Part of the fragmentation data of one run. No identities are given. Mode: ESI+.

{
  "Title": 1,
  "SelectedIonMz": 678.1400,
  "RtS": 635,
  "productMz": [117.0957, 389.2535, 424.2742, 447.2953, 453.2954, 505.3358, 563.3781, 621.4198, 651.4296, 678.1303],
  "intensity": [6, 7, 7, 8, 6, 7, 7, 7, 7, 100]
}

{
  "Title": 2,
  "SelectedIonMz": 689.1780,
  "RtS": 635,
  "productMz": [117.0955, 175.1377, 389.2536, 447.2950, 505.3359, 563.3805, 679.4621, 686.7925, 687.1276, 687.4642],
  "intensity": [70, 71, 72, 87, 75, 78, 76, 100, 98, 73]
}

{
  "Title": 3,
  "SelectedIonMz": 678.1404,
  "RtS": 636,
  "productMz": [117.0962, 419.2642, 424.2757, 447.2946, 453.2968, 482.3162, 505.3371, 563.3784, 621.4207, 678.1307],
  "intensity": [6, 7, 6, 8, 6, 7, 7, 7, 7, 100]
}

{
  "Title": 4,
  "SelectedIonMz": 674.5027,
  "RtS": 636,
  "productMz": [117.0959, 389.2532, 419.2641, 424.2751, 447.2957, 453.2961, 505.3378, 563.3790, 621.4204, 651.4313],
  "intensity": [97, 71, 73, 70, 100, 68, 87, 95, 89, 79]
}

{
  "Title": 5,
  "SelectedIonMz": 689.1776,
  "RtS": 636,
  "productMz": [117.0958, 389.2526, 447.2946, 505.3365, 563.3767, 621.4209, 679.4604, 686.7932, 687.1288, 687.4612],
  "intensity": [46, 39, 52, 50, 45, 46, 47, 84, 100, 68]
}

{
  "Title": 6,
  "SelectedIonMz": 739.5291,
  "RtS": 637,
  "productMz": [117.0959, 157.1274, 175.1370, 233.1790, 447.2937, 563.3771, 735.8260, 736.1620, 736.4967, 737.5016],
  "intensity": [100, 57, 83, 40, 45, 45, 52, 83, 91, 57]
}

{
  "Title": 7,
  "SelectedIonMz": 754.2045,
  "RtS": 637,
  "productMz": [117.0958, 157.1269, 175.1376, 447.2947, 505.3384, 621.4218, 679.4610, 750.5007, 750.8354, 751.1714],
  "intensity": [100, 61, 91, 52, 54, 60, 56, 61, 78, 58]
}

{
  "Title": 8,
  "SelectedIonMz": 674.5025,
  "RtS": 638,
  "productMz": [117.0959, 389.2541, 419.2646, 424.2739, 447.2960, 477.3057, 505.3362, 563.3785, 621.4215, 651.4305],
  "intensity": [79, 79, 70, 71, 100, 64, 85, 79, 88, 68]
}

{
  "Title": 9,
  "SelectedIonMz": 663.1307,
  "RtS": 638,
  "productMz": [117.0957, 389.2544, 431.2824, 433.2799, 447.2954, 460.3041, 491.3226, 505.3362, 607.4047, 621.4201],
  "intensity": [79, 76, 72, 73, 100, 69, 71, 91, 70, 81]
}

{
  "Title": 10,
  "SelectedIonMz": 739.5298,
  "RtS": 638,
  "productMz": [99.0856, 117.0958, 175.1371, 505.3374, 621.4178, 679.4602, 735.8262, 736.1631, 736.4963, 737.5010],
  "intensity": [50, 100, 85, 56, 50, 54, 60, 80, 74, 55]
}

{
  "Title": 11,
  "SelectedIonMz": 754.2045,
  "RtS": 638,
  "productMz": [117.0960, 175.1371, 389.2532, 447.2948, 505.3381, 563.3765, 621.4218, 679.4614, 737.5052, 750.8356],
  "intensity": [100, 74, 46, 48, 55, 45, 55, 50, 54, 55]
}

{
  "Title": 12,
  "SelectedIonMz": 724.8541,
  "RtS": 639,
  "productMz": [115.0811, 117.0957, 175.1372, 447.2945, 505.3372, 679.4612, 709.4714, 721.4875, 721.8218, 722.1561],
  "intensity": [45, 75, 61, 43, 42, 39, 41, 90, 100, 52]
}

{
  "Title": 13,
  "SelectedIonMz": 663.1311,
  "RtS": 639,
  "productMz": [117.0962, 389.2540, 431.2826, 433.2790, 447.2947, 491.3193, 505.3374, 563.3773, 607.4044, 621.4202],
  "intensity": [77, 85, 65, 77, 100, 62, 81, 87, 67, 86]
}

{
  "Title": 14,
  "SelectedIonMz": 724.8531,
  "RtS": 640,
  "productMz": [117.0959, 157.1267, 175.1372, 447.2945, 505.3377, 621.4194, 679.4617, 721.4865, 721.8236, 722.1555],
  "intensity": [100, 57, 72, 55, 55, 47, 57, 82, 77, 52]
}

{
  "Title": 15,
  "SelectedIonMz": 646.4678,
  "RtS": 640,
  "productMz": [389.2531, 409.2706, 438.2912, 447.2955, 505.3379, 563.3779, 621.4203, 643.4390, 643.7729, 644.1077],
  "intensity": [55, 44, 43, 81, 63, 56, 62, 90, 100, 59]
}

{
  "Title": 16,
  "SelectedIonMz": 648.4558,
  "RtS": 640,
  "productMz": [117.0960, 389.2537, 409.2704, 438.2898, 447.2946, 467.3126, 496.3311, 505.3371, 563.3785, 621.4201],
  "intensity": [54, 82, 63, 77, 100, 63, 55, 90, 79, 94]
}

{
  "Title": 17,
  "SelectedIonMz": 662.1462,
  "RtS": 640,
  "productMz": [117.0958, 389.2535, 433.2794, 447.2950, 491.3203, 505.3364, 549.3627, 563.3777, 607.4038, 621.4189],
  "intensity": [72, 74, 77, 100, 73, 84, 66, 77, 70, 85]
}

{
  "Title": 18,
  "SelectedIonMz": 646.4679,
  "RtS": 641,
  "productMz": [117.0962, 389.2534, 409.2706, 438.2889, 447.2946, 467.3100, 505.3364, 563.3779, 621.4206, 643.4368],
  "intensity": [49, 69, 50, 51, 100, 45, 78, 72, 79, 43]
}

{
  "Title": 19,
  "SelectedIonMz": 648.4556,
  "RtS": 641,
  "productMz": [117.0959, 380.2485, 389.2533, 409.2704, 438.2908, 447.2957, 467.3113, 505.3370, 563.3771, 621.4205],
  "intensity": [51, 48, 74, 68, 58, 100, 47, 79, 69, 77]
}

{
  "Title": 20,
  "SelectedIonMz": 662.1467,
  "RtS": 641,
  "productMz": [117.0960, 389.2537, 431.2830, 433.2798, 447.2936, 491.3211, 505.3350, 563.3783, 607.4033, 621.4191],
  "intensity": [75, 76, 74, 75, 100, 81, 86, 77, 72, 82]
}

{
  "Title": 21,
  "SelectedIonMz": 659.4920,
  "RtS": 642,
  "productMz": [117.0955, 375.2376, 389.2532, 431.2816, 433.2793, 447.2950, 491.3194, 505.3363, 563.3766, 621.4200],
  "intensity": [81, 73, 82, 78, 85, 100, 71, 83, 88, 84]
}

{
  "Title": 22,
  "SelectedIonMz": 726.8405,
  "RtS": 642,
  "productMz": [117.0954, 389.2534, 410.2610, 439.2815, 447.2949, 468.3015, 505.3367, 563.3772, 621.4170, 679.4607],
  "intensity": [97, 75, 75, 84, 96, 100, 81, 93, 78, 87]
}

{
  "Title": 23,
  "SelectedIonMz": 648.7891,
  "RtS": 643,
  "productMz": [380.2486, 389.2529, 409.2688, 438.2905, 447.2942, 467.3101, 496.3311, 505.3360, 563.3774, 621.4187],
  "intensity": [57, 89, 68, 75, 100, 70, 56, 87, 84, 91]
}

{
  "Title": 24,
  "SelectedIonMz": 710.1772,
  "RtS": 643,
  "productMz": [117.0957, 157.1263, 175.1371, 389.2525, 447.2950, 505.3353, 563.3769, 621.4200, 679.4607, 695.4567],
  "intensity": [100, 64, 82, 67, 89, 79, 68, 70, 77, 66]
}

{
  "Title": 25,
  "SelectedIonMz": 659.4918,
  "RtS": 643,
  "productMz": [117.0956, 389.2524, 402.2602, 431.2824, 433.2786, 447.2946, 491.3208, 505.3368, 563.3762, 621.4188],
  "intensity": [71, 89, 66, 64, 74, 100, 64, 86, 78, 76]
}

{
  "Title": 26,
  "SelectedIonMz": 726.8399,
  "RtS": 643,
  "productMz": [117.0958, 389.2535, 439.2804, 447.2938, 468.3000, 497.3222, 505.3354, 563.3752, 621.4186, 679.4592],
  "intensity": [83, 74, 74, 100, 76, 77, 80, 75, 83, 80]
}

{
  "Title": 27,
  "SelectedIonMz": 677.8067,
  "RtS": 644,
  "productMz": [99.0859, 117.0959, 175.1361, 389.2535, 438.2885, 447.2942, 482.3143, 505.3359, 563.3792, 621.4163],
  "intensity": [51, 100, 55, 65, 54, 78, 58, 58, 55, 62]
}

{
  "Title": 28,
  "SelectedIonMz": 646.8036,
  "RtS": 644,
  "productMz": [117.0958, 380.2488, 389.2534, 409.2700, 438.2908, 447.2946, 467.3115, 505.3366, 563.3785, 621.4199],
  "intensity": [47, 41, 74, 51, 54, 100, 47, 80, 76, 87]
}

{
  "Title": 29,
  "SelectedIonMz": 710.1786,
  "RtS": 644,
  "productMz": [117.0956, 175.1374, 389.2537, 446.2889, 447.2943, 505.3353, 563.3776, 621.4185, 679.4634, 695.4541],
  "intensity": [100, 93, 74, 75, 96, 86, 85, 79, 81, 77]
}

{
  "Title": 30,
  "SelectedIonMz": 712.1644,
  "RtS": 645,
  "productMz": [117.0958, 389.2523, 409.2698, 446.2886, 447.2939, 475.3078, 505.3359, 563.3770, 621.4205, 679.4605],
  "intensity": [79, 83, 72, 89, 100, 71, 89, 83, 82, 80]
}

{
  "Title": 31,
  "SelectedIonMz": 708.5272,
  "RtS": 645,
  "productMz": [117.0959, 175.1374, 389.2541, 446.2889, 447.2946, 505.3369, 563.3777, 621.4177, 679.4633, 695.4561],
  "intensity": [99, 74, 79, 71, 100, 99, 87, 85, 91, 76]
}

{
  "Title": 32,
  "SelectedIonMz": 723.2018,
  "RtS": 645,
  "productMz": [117.0957, 175.1376, 447.2947, 505.3365, 621.4190, 679.4606, 697.1421, 720.8163, 721.1505, 721.4831],
  "intensity": [92, 83, 86, 76, 84, 89, 82, 90, 100, 89]
}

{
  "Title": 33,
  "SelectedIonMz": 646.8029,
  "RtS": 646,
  "productMz": [117.0962, 389.2544, 409.2700, 438.2920, 447.2954, 467.3114, 496.3328, 505.3371, 563.3791, 621.4213],
  "intensity": [50, 76, 52, 59, 100, 53, 43, 93, 82, 90]
}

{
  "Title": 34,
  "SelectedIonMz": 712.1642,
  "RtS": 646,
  "productMz": [117.0962, 389.2532, 446.2888, 447.2950, 475.3086, 505.3358, 563.3801, 621.4201, 679.4633, 712.1537],
  "intensity": [6, 7, 6, 8, 6, 8, 7, 6, 6, 100]
}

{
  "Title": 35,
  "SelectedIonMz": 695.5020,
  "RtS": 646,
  "productMz": [117.0960, 175.1371, 389.2556, 447.2967, 477.3051, 505.3384, 563.3786, 621.4210, 651.4302, 679.4619],
  "intensity": [98, 94, 76, 97, 71, 100, 73, 75, 75, 88]
}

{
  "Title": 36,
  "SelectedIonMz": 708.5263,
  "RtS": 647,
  "productMz": [117.0958, 175.1373, 389.2539, 417.2671, 446.2878, 447.2953, 505.3369, 563.3789, 621.4191, 679.4625],
  "intensity": [96, 70, 70, 70, 76, 100, 87, 81, 78, 91]
}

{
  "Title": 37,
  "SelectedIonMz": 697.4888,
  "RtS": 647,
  "productMz": [117.0962, 389.2534, 419.2637, 424.2756, 447.2947, 453.2969, 482.3171, 505.3364, 621.4208, 679.4625],
  "intensity": [90, 86, 80, 79, 99, 84, 82, 82, 79, 100]
}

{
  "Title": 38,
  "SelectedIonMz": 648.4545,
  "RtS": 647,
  "productMz": [117.0957, 380.2485, 389.2537, 409.2697, 438.2901, 447.2947, 467.3113, 505.3360, 563.3783, 621.4190],
  "intensity": [45, 49, 77, 61, 64, 100, 66, 86, 76, 88]
}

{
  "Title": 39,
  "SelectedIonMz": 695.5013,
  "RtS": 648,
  "productMz": [117.0956, 175.1372, 419.2641, 447.2952, 477.3056, 505.3364, 593.3879, 621.4213, 651.4314, 679.4606],
  "intensity": [100, 74, 67, 88, 70, 77, 71, 68, 70, 80]
}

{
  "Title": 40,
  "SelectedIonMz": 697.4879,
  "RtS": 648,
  "productMz": [117.0959, 389.2540, 419.2639, 424.2750, 447.2946, 453.2954, 482.3177, 505.3369, 621.4187, 697.4780],
  "intensity": [7, 7, 7, 8, 8, 7, 7, 7, 7, 100]
}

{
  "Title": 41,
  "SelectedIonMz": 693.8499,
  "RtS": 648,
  "productMz": [117.0958, 175.1374, 389.2542, 424.2763, 447.2945, 453.2972, 505.3358, 563.3795, 621.4190, 679.4623],
  "intensity": [98, 81, 85, 79, 98, 83, 84, 84, 82, 100]
}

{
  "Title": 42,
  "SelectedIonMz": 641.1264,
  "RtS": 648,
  "productMz": [117.0959, 175.1371, 389.2534, 409.2703, 438.2912, 447.2951, 467.3130, 505.3369, 563.3787, 621.4203],
  "intensity": [53, 40, 62, 40, 41, 100, 39, 81, 66, 59]
}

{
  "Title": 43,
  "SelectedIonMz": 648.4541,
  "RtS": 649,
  "productMz": [380.2485, 389.2531, 409.2694, 438.2898, 447.2950, 467.3116, 496.3323, 505.3354, 563.3775, 621.4188],
  "intensity": [49, 84, 65, 71, 100, 59, 50, 88, 77, 89]
}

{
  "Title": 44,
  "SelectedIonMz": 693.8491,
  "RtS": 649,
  "productMz": [117.0955, 175.1371, 419.2639, 424.2749, 447.2936, 453.2950, 482.3150, 505.3343, 621.4195, 679.4612],
  "intensity": [95, 81, 79, 83, 100, 81, 81, 93, 87, 89]
}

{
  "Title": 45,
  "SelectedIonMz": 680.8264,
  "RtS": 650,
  "productMz": [117.0958, 447.2943, 491.3208, 505.3351, 563.3783, 621.4213, 665.4478, 677.7964, 678.4537, 678.7014],
  "intensity": [100, 90, 75, 72, 74, 78, 77, 88, 89, 74]
}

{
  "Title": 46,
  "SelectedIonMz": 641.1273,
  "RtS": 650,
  "productMz": [117.0956, 175.1368, 389.2531, 409.2693, 438.2896, 447.2950, 467.3113, 505.3362, 563.3778, 621.4201],
  "intensity": [59, 54, 70, 45, 48, 100, 36, 77, 65, 65]
}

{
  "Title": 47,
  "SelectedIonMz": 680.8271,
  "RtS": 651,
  "productMz": [117.0959, 389.2519, 431.2819, 433.2796, 447.2939, 505.3345, 563.3763, 607.4019, 621.4200, 665.4457],
  "intensity": [79, 69, 66, 78, 100, 77, 80, 69, 77, 75]
}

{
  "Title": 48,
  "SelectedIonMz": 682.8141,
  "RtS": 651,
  "productMz": [389.2543, 431.2827, 433.2786, 447.2937, 467.3106, 505.3357, 563.3763, 621.4197, 665.4430, 679.4595],
  "intensity": [94, 90, 89, 88, 80, 86, 76, 80, 89, 100]
}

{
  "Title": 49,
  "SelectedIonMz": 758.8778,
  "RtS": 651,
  "productMz": [117.0958, 157.1271, 175.1367, 233.1784, 447.2929, 505.3358, 679.4595, 755.1723, 755.5065, 755.8427],
  "intensity": [100, 58, 84, 53, 48, 56, 48, 61, 71, 54]
}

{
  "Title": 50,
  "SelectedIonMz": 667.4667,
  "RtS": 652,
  "productMz": [389.2533, 409.2691, 438.2903, 447.2942, 467.3109, 505.3351, 563.3779, 621.4191, 648.1105, 648.4427],
  "intensity": [67, 60, 65, 98, 59, 73, 78, 77, 94, 100]
}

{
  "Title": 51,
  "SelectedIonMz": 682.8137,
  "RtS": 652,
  "productMz": [117.0957, 431.2819, 433.2791, 447.2938, 460.3038, 505.3359, 563.3777, 621.4184, 665.4437, 679.4600],
  "intensity": [75, 81, 74, 100, 75, 84, 73, 77, 73, 90]
}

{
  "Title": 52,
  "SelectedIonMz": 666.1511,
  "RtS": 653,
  "productMz": [389.2513, 409.2691, 438.2901, 447.2938, 505.3347, 563.3763, 621.4182, 662.7846, 663.1187, 663.4533],
  "intensity": [37, 35, 38, 52, 48, 44, 47, 66, 100, 65]
}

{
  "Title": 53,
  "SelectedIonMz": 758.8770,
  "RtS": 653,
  "productMz": [117.0959, 157.1269, 175.1367, 447.2960, 461.2917, 563.3774, 621.4176, 737.5004, 755.1749, 755.5084],
  "intensity": [100, 46, 67, 51, 42, 44, 45, 45, 48, 44]
}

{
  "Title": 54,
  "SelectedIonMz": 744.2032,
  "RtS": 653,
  "productMz": [117.0954, 157.1270, 175.1367, 447.2941, 505.3348, 621.4214, 679.4603, 737.5028, 740.8289, 741.1665],
  "intensity": [100, 57, 81, 50, 58, 48, 57, 53, 55, 67]
}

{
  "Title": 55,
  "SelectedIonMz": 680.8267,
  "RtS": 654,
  "productMz": [117.0961, 431.2825, 433.2787, 447.2941, 491.3199, 505.3359, 563.3765, 607.4033, 621.4199, 665.4457],
  "intensity": [99, 70, 75, 100, 75, 100, 82, 75, 77, 84]
}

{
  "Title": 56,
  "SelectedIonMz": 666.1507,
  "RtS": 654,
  "productMz": [117.0957, 389.2529, 409.2695, 438.2909, 447.2947, 467.3114, 505.3364, 563.3765, 621.4185, 663.1199],
  "intensity": [66, 73, 60, 70, 100, 62, 89, 91, 84, 74]
}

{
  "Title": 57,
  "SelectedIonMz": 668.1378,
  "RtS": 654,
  "productMz": [380.2491, 389.2533, 409.2701, 438.2905, 447.2954, 467.3105, 496.3314, 505.3367, 563.3784, 621.4192],
  "intensity": [59, 70, 71, 89, 100, 71, 60, 82, 72, 78]
}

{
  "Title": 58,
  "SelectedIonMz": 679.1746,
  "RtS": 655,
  "productMz": [117.0957, 389.2537, 431.2819, 433.2800, 447.2947, 460.3040, 505.3363, 563.3777, 621.4189, 665.4456],
  "intensity": [83, 75, 88, 75, 100, 77, 94, 81, 83, 93]
}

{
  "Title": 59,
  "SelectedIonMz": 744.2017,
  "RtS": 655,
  "productMz": [117.0957, 175.1372, 439.2795, 447.2942, 468.3039, 505.3342, 621.4205, 737.5018, 740.4926, 740.8328],
  "intensity": [100, 75, 51, 55, 53, 49, 57, 51, 53, 48]
}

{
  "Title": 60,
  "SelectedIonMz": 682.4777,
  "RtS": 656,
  "productMz": [389.2523, 431.2813, 433.2784, 447.2940, 460.3031, 505.3348, 563.3765, 621.4185, 665.4454, 679.4597],
  "intensity": [77, 78, 76, 94, 78, 85, 80, 78, 82, 100]
}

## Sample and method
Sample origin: Mus musculus
Instrument: impact
Preparation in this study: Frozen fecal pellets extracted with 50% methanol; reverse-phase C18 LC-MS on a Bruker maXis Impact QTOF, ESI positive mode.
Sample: method: LC-MS C18 positive ESI, maXis Impact; treatment: uninfected control; infection phase: post; material: feces; extract: 50% methanol; time: day 17 post-infection; health: healthy; latitude and longitude as deposited: 32.84 N, 117.26 W
Tags: Chagas, fecal, Trypanosoma cruzi
